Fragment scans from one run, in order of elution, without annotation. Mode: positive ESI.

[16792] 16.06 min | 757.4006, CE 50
84.0810 : 52; 86.0965 : 44; 110.0712 : 100; 129.1024 : 41; 467.8285 : 41; 602.1056 : 39

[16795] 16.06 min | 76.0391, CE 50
76.0394 : 100; 76.3081 : 45

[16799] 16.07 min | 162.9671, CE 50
60.5149 : 100; 72.2539 : 92; 85.5836 : 88; 104.4346 : 95; 151.4465 : 100

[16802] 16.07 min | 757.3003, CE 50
84.0808 : 100; 188.1015 : 83; 487.5234 : 77; 718.9333 : 84

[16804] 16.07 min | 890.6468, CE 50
1047.9332 : 73; 1246.0477 : 75; 1262.8544 : 88; 1490.3468 : 86; 3611.6797 : 95; 3694.2808 : 100

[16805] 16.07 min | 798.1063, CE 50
182.1334 : 91; 268.0004 : 82; 421.5147 : 82; 466.1945 : 96; 603.7941 : 80; 640.3450 : 85; 656.8342 : 87; 661.6314 : 100; 731.1716 : 88; 792.1714 : 81

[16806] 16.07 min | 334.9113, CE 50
56.0673 : 100; 68.0164 : 86; 198.9882 : 94; 315.1954 : 89

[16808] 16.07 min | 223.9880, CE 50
50.8290 : 100; 51.9138 : 98; 56.0760 : 96; 58.0815 : 99; 103.6946 : 95

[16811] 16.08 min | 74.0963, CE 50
46.0651 : 10; 74.0964 : 100

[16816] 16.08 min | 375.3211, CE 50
54.3133 : 75; 78.3148 : 74; 228.4226 : 100; 263.6293 : 74; 303.7541 : 76

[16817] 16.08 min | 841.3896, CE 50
413.5801 : 85; 428.4992 : 91; 462.7168 : 100; 570.2151 : 85; 621.1917 : 92; 626.8644 : 91; 685.5145 : 90; 685.9427 : 82; 742.3549 : 88; 770.9822 : 80

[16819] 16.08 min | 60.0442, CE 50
42.0337 : 2; 43.0178 : 34; 60.0443 : 100

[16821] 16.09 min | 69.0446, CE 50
41.4849 : 9; 45.1369 : 12; 50.8849 : 9; 52.7869 : 9; 54.8803 : 10; 64.0863 : 9; 69.0448 : 100

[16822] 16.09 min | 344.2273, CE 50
52.8983 : 91; 53.2687 : 85; 68.0210 : 100; 71.8481 : 91; 83.8302 : 97; 89.3492 : 93; 116.7724 : 88; 159.9204 : 98

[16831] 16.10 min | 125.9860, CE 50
44.5869 : 65; 56.1966 : 64; 59.6422 : 56; 68.3762 : 56; 70.5984 : 58; 74.3912 : 61; 84.9596 : 100; 108.4327 : 61; 120.2627 : 61

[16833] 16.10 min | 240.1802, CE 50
58.5729 : 92; 62.3845 : 86; 68.4585 : 85; 90.7054 : 83; 125.6168 : 91; 146.8065 : 100

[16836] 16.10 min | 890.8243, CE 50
406.3733 : 81; 433.8151 : 77; 885.2271 : 100

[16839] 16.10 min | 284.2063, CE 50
151.3186 : 60; 228.4313 : 100; 251.2304 : 76; 253.2585 : 65

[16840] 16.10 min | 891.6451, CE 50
94.0504 : 50; 110.0713 : 100; 115.8963 : 46; 129.1030 : 48; 133.0448 : 37; 136.0760 : 50; 357.6778 : 31; 430.3117 : 47

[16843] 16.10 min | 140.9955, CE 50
58.9326 : 44; 64.9641 : 27; 116.9719 : 31; 117.9697 : 100

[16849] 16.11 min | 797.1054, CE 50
800.4738 : 76; 3213.3652 : 100; 4262.9722 : 100

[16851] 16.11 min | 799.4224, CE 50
405.9717 : 93; 428.0485 : 85; 520.7479 : 100; 568.3224 : 85; 621.9877 : 89; 668.6387 : 84; 678.8574 : 84; 741.6548 : 84; 778.4002 : 93; 785.5107 : 91

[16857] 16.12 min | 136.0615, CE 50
45.4744 : 12; 49.2736 : 11; 58.4422 : 11; 61.1172 : 13; 62.3814 : 11; 69.6717 : 10; 72.6096 : 15; 79.8064 : 12; 136.0618 : 100

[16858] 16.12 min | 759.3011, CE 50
84.0618 : 56; 84.0806 : 100; 86.0961 : 63; 94.0784 : 49; 110.0710 : 76; 310.2624 : 47; 508.6809 : 63; 618.4612 : 53

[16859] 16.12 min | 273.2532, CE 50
53.9106 : 88; 167.0742 : 79; 180.0805 : 100; 258.1150 : 93

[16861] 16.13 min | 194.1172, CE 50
58.0652 : 33; 107.0495 : 32; 135.0442 : 100; 176.0688 : 7; 194.1178 : 86

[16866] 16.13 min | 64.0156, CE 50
49.2852 : 94; 51.3809 : 100

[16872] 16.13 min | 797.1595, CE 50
797.2657 : 100; 1577.6356 : 75

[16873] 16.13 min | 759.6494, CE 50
84.0807 : 44; 86.0962 : 44; 110.0711 : 100; 264.1895 : 38; 475.8864 : 39

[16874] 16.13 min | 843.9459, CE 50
450.2959 : 100

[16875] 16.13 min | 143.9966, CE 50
64.4338 : 47; 72.0808 : 100

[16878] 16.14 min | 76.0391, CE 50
76.0395 : 100

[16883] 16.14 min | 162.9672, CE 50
56.6442 : 98; 64.2725 : 100; 131.6047 : 98

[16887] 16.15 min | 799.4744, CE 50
829.1121 : 85; 1159.2244 : 83; 2260.7637 : 100; 3749.8840 : 98

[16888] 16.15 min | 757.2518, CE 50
84.0805 : 73; 110.0714 : 100; 137.8600 : 55; 234.7732 : 51; 747.9761 : 62

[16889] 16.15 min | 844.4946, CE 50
110.0716 : 100; 124.8847 : 27; 129.1016 : 44; 755.6152 : 30; 763.9055 : 31

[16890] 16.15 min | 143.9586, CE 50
45.0341 : 69; 50.4660 : 74; 72.0807 : 100; 82.7613 : 76; 139.0075 : 66

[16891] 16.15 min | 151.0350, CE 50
40.7148 : 23; 45.0335 : 100; 45.8393 : 25; 51.3801 : 21; 133.1460 : 22

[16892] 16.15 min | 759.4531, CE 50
84.0809 : 46; 99.0090 : 33; 110.0713 : 100; 359.0256 : 37

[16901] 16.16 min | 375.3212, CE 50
64.7510 : 73; 154.4589 : 69; 228.4273 : 100; 293.4085 : 69; 342.9731 : 70

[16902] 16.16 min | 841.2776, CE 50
538.2384 : 100; 652.3630 : 90

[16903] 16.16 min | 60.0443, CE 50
42.0337 : 3; 43.0178 : 37; 60.0443 : 100

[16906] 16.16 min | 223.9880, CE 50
65.0130 : 89; 72.9153 : 88; 90.1133 : 100; 109.9873 : 88; 203.1872 : 99

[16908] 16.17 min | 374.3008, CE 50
86.5777 : 91; 136.2880 : 77; 142.5660 : 100; 213.6723 : 82; 241.9823 : 79

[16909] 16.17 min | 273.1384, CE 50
59.9291 : 83; 66.5625 : 81; 109.1564 : 94; 119.8144 : 94; 152.5047 : 100; 180.0794 : 82

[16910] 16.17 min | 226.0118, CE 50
53.5841 : 97; 61.3894 : 93; 91.2532 : 92; 122.8947 : 100

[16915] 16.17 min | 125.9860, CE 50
41.4124 : 90; 50.7460 : 78; 58.5990 : 80; 62.2172 : 89; 84.9599 : 100

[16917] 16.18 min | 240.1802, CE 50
79.5337 : 69; 83.9501 : 79; 154.9812 : 84; 228.4317 : 100

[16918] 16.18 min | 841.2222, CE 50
519.1009 : 100; 605.6796 : 93

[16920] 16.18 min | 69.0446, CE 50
49.3888 : 10; 63.1702 : 10; 64.1202 : 10; 69.0448 : 100

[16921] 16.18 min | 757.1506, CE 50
84.0808 : 43; 110.0712 : 100; 130.9083 : 33; 520.1583 : 40

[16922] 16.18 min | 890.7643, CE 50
1109.8378 : 77; 1136.4326 : 85; 1353.0619 : 83; 2222.6042 : 86; 2561.5637 : 100; 5542.7026 : 100

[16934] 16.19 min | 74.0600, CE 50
46.0651 : 100; 74.0601 : 7

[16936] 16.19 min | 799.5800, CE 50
569.2853 : 100; 589.0718 : 99

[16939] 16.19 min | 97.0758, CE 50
46.4485 : 10; 97.0759 : 100

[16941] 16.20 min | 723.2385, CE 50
85.4321 : 87; 293.6024 : 100

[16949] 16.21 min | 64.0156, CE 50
40.1514 : 100; 50.1950 : 88; 54.2332 : 74

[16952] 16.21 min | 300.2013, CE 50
54.5838 : 89; 63.5818 : 84; 144.0305 : 85; 149.0258 : 100; 219.5496 : 93; 268.9865 : 81

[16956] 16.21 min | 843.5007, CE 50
433.2016 : 100

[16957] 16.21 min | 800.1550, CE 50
84.0809 : 100; 358.4439 : 49; 361.0078 : 60; 525.2676 : 50; 734.1266 : 56

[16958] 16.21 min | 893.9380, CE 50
406.4247 : 100

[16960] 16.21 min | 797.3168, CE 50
84.0805 : 51; 86.0965 : 35; 110.0715 : 100; 129.1025 : 24

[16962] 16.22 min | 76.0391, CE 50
74.5879 : 29; 76.0394 : 100; 76.0761 : 34

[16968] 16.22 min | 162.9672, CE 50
50.5210 : 92; 60.4599 : 88; 71.6662 : 90; 83.7341 : 100; 91.5113 : 80

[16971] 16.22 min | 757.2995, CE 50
84.0808 : 52; 110.0717 : 100; 129.1023 : 37; 131.0673 : 33; 317.8505 : 35

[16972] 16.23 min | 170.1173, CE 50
53.9177 : 100

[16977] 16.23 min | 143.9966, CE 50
41.6955 : 42; 47.2183 : 38; 59.1703 : 44; 72.0808 : 100; 91.5242 : 46; 112.1767 : 47; 122.8623 : 37; 131.0260 : 40

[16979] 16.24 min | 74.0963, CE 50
46.0651 : 10; 74.0964 : 100

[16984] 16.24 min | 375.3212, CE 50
53.0247 : 85; 56.7222 : 76; 62.2896 : 95; 66.8455 : 76; 108.7737 : 90; 167.3076 : 76; 288.5171 : 100; 367.0159 : 86

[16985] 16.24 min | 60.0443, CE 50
42.0338 : 2; 43.0178 : 34; 60.0443 : 100

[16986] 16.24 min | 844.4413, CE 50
488.2245 : 100; 636.8030 : 84; 824.3471 : 89

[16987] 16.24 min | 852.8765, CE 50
101.2921 : 95; 402.2979 : 100

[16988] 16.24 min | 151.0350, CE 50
40.6433 : 24; 45.0335 : 100; 58.3180 : 23; 75.8250 : 26

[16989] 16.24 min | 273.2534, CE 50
66.2688 : 82; 94.7350 : 85; 98.3212 : 94; 141.8960 : 79; 173.8605 : 76; 180.0802 : 100

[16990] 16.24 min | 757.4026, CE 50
110.0713 : 100; 135.9595 : 45; 390.7748 : 53; 467.7767 : 48

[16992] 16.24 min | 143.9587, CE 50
41.0862 : 39; 72.0808 : 100; 106.3285 : 42; 132.7396 : 43

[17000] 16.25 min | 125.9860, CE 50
41.6197 : 69; 47.6366 : 68; 49.4442 : 67; 59.0536 : 73; 64.8337 : 70; 66.3562 : 67; 84.9599 : 100

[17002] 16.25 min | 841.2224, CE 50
437.6375 : 91; 587.4824 : 100

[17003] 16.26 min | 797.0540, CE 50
654.9006 : 100; 693.6892 : 100

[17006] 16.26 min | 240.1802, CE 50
50.5892 : 80; 67.0901 : 81; 92.9422 : 100; 147.1275 : 98

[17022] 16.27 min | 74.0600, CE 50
46.0651 : 100; 74.0600 : 8

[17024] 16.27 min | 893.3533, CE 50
672.5362 : 91; 852.7975 : 100

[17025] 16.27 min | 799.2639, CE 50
531.9506 : 100

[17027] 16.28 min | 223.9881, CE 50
148.9867 : 84; 154.0677 : 100

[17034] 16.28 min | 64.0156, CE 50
40.4978 : 86; 41.7273 : 89; 44.0180 : 85; 45.2563 : 91; 46.4678 : 86; 46.7119 : 85; 50.9389 : 100; 51.1691 : 87; 56.1374 : 84; 60.3989 : 87

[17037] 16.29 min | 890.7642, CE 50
1114.5479 : 91; 1330.6525 : 97; 1735.4901 : 86; 5292.9102 : 100

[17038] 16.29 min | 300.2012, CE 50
89.0601 : 100; 161.6923 : 96; 209.0665 : 90

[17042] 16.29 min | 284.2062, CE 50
73.0158 : 93; 75.0788 : 84; 81.9601 : 88; 153.0902 : 100

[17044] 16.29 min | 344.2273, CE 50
64.8897 : 96; 65.9237 : 89; 71.9682 : 100; 137.0678 : 86; 179.0013 : 83; 225.9472 : 85; 227.9380 : 86; 251.9231 : 83; 330.6711 : 96; 331.1458 : 84

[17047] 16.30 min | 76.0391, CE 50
44.4282 : 73; 45.3172 : 74; 47.6603 : 72; 54.3645 : 73; 58.0652 : 85; 58.5766 : 72; 62.1060 : 70; 62.3950 : 75; 64.5747 : 81; 76.0394 : 100

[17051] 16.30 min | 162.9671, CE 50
65.7193 : 99; 71.4319 : 100; 75.9388 : 91

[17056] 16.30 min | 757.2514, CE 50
86.0963 : 77; 110.0714 : 100; 289.1477 : 80; 353.3795 : 71

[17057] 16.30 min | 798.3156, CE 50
110.0715 : 100; 154.9754 : 96; 197.4437 : 90; 507.9411 : 95

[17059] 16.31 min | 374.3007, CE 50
54.9738 : 100; 74.0634 : 86; 267.8628 : 94

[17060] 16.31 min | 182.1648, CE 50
43.2302 : 100; 46.0056 : 74; 46.4647 : 85; 48.7050 : 91; 49.0660 : 78; 66.0883 : 77; 82.7929 : 93

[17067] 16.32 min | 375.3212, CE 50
72.9998 : 100; 90.0300 : 81; 186.8661 : 85; 212.2311 : 98

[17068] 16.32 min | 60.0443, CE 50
42.0337 : 3; 43.0178 : 35; 60.0443 : 100

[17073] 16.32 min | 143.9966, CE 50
49.8287 : 45; 64.4511 : 44; 72.0807 : 100; 86.9359 : 49

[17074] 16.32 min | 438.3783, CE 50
93.9240 : 100; 137.0509 : 84; 148.9582 : 77; 314.2415 : 87

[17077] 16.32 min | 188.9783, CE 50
45.5923 : 89; 55.4955 : 84; 56.7121 : 98; 72.9349 : 91; 79.7450 : 89; 131.6484 : 100

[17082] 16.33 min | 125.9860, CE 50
81.8936 : 36; 84.9601 : 100; 89.8153 : 36

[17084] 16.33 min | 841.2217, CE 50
508.2939 : 100

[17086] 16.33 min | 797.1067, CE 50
404.5408 : 82; 429.9707 : 87; 501.2452 : 83; 524.6361 : 87; 532.4431 : 96; 559.3339 : 86; 623.1592 : 91; 657.3214 : 100; 724.8746 : 89; 788.8116 : 92

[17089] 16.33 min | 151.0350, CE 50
42.7015 : 21; 44.9688 : 20; 45.0334 : 100; 66.6996 : 20; 138.7967 : 21

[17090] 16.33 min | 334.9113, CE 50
157.2376 : 84; 175.6732 : 100; 188.4164 : 98

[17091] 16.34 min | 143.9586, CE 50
51.9530 : 34; 55.0193 : 33; 56.8646 : 33; 72.0808 : 100; 115.6691 : 34

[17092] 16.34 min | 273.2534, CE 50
70.9417 : 72; 167.0735 : 100; 180.0796 : 85; 234.9221 : 82

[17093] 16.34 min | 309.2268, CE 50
59.0492 : 100; 94.9257 : 94; 162.9512 : 78; 225.1084 : 70

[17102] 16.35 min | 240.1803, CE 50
89.2163 : 97; 90.6837 : 83; 210.4774 : 100

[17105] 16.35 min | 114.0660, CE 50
44.0494 : 82; 64.9227 : 17; 72.0809 : 39; 94.9008 : 18; 114.0663 : 100

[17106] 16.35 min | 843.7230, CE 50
1205.0182 : 100; 1304.3136 : 82

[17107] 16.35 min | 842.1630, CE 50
110.0716 : 100; 153.0610 : 39; 362.3785 : 35; 610.8449 : 41; 679.7048 : 38

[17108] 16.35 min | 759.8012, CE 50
84.0808 : 95; 94.1005 : 26; 94.7236 : 30; 109.6129 : 31; 110.0715 : 100; 228.4228 : 48

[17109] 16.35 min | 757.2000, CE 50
84.0807 : 100; 110.0712 : 97; 125.1213 : 96; 285.8008 : 78; 657.0848 : 89; 695.6195 : 88; 726.2766 : 89

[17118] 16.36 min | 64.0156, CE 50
62.2504 : 100

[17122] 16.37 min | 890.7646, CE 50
413.0555 : 92; 440.8640 : 92; 470.2047 : 93; 481.7813 : 89; 497.5418 : 100; 541.2216 : 92; 618.4562 : 93; 625.0428 : 95; 809.2457 : 91; 824.5005 : 93

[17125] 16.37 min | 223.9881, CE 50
50.5585 : 94; 56.1871 : 100; 56.9698 : 94; 63.4785 : 82; 65.2000 : 86; 78.2875 : 82; 121.9472 : 87

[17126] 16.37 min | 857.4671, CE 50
402.5736 : 87; 433.9931 : 78; 460.3501 : 80; 554.2624 : 86; 632.4576 : 84; 644.9630 : 87; 645.6231 : 98; 650.8051 : 82; 667.2916 : 86; 718.8958 : 100

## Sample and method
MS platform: Thermo Orbitrap Exploris 240
Run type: blank
Project: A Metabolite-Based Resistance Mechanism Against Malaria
